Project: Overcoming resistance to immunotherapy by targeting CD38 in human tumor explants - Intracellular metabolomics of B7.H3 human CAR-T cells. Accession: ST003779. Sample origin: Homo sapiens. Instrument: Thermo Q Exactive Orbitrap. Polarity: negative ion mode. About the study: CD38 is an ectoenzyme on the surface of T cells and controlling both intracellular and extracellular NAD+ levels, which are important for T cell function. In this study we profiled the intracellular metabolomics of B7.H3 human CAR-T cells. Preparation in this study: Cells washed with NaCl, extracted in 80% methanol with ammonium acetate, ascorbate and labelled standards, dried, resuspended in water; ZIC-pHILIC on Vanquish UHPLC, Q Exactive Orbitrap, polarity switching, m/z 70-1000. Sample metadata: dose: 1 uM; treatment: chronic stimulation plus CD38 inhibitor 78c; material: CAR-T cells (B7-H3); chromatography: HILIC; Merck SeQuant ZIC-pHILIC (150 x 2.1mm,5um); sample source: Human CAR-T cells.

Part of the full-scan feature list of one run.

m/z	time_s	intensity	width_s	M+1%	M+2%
106.041	10	3.0e6	5	5	3
106.041	27	4.8e6	5	6	3
107.036	27	3.3e6	7	4	-
109.041	27	3.1e6	5	5	-
145.052	27	2.0e6	5	6	-
132.057	27	1.7e6	7	6	-
136.051	27	1.6e6	5	-	-
121.052	27	1.6e6	5	-	-
148.052	27	1.5e6	5	-	-
122.036	27	1.5e6	5	-	-
163.062	27	1.4e6	5	-	-
94.980	35	1.7e7	14	-	-
106.041	44	2.8e6	5	5	-
106.041	55	1.4e7	5	5	3
107.036	55	7.9e6	5	5	-
109.041	55	5.2e6	5	6	-
145.052	55	5.0e6	5	-	-
132.057	55	4.7e6	5	-	-
148.052	55	3.6e6	5	-	-
121.052	55	3.6e6	5	-	-
163.063	55	3.5e6	5	-	-
122.036	55	3.5e6	5	-	-
131.036	55	3.3e6	5	-	-
134.036	55	3.3e6	5	-	-
136.052	55	3.1e6	5	-	-
118.041	55	2.3e6	5	-	-
175.062	55	2.3e6	5	-	-
171.068	55	2.2e6	5	-	-
157.052	55	2.2e6	5	-	-
133.052	55	2.1e6	5	-	-
120.057	55	2.0e6	5	-	-
124.052	55	1.8e6	5	-	-
147.068	55	1.8e6	5	-	-
83.025	55	1.8e6	5	-	-
159.068	55	1.6e6	5	-	-
150.067	55	1.6e6	5	-	-
130.041	55	1.6e6	5	-	-
162.067	55	1.5e6	5	-	-
91.030	55	1.4e6	5	-	-
94.980	64	1.7e7	17	-	-
106.041	64	4.2e6	5	6	-
132.057	64	1.6e6	5	-	-
106.041	72	2.9e6	5	6	4
885.553	94	3.2e6	14	52	-
887.567	94	1.8e6	15	50	17
106.041	95	8.7e6	8	5	3
107.036	95	6.9e6	8	4	-
145.052	95	3.9e6	8	9	6
109.040	95	3.6e6	8	-	-
132.056	95	3.6e6	8	-	-
121.052	95	3.4e6	8	-	-
163.062	95	3.3e6	8	-	-
148.051	95	3.3e6	8	-	-
122.036	95	3.0e6	8	-	-
136.051	95	2.9e6	5	-	-
134.036	95	2.8e6	8	-	-
131.036	95	2.5e6	8	-	-
175.062	95	2.0e6	8	-	-
171.067	95	1.9e6	8	10	-
133.052	95	1.9e6	8	-	-
118.041	95	1.8e6	8	-	-
157.052	95	1.6e6	8	-	-
172.958	98	4.1e6	7	-	-
232.924	98	2.1e6	7	-	-
165.041	98	2.1e6	12	-	-
283.264	101	7.5e7	15	19	2
325.184	102	1.5e7	14	19	5
339.200	102	2.2e6	14	22	6
281.248	102	1.6e6	16	17	35
255.232	103	9.1e7	16	17	1
311.168	103	3.8e7	13	17	4
298.942	103	3.8e7	9	4	4
265.147	103	7.8e6	12	14	5
374.245	103	2.9e6	15	21	-
297.153	104	3.6e7	12	18	4
820.573	104	2.3e6	25	45	-
283.110	105	2.2e6	9	16	-
763.564	106	1.5e6	25	38	-
94.980	108	1.8e7	29	-	-
239.059	108	3.1e6	12	-	-
413.197	108	1.4e6	17	-	-
223.028	109	1.6e6	13	-	-
236.096	111	1.5e6	8	9	-
94.980	117	1.9e7	14	-	-
157.123	118	1.8e7	7	10	-
165.041	118	1.4e7	7	4	7
171.139	118	5.7e6	12	11	-
166.040	118	1.5e6	7	-	-
192.049	120	4.1e7	8	11	4
333.091	120	3.6e7	8	17	4
289.101	120	9.0e6	8	15	5
667.191	120	1.7e6	8	39	10
122.036	120	1.5e6	5	-	-
106.041	121	7.9e6	5	5	3
107.036	121	5.0e6	6	4	-
109.040	121	3.1e6	3	-	-
132.057	121	2.9e6	5	-	-
145.052	121	2.7e6	5	-	-
121.052	121	2.3e6	5	-	-
163.062	121	2.1e6	5	-	-
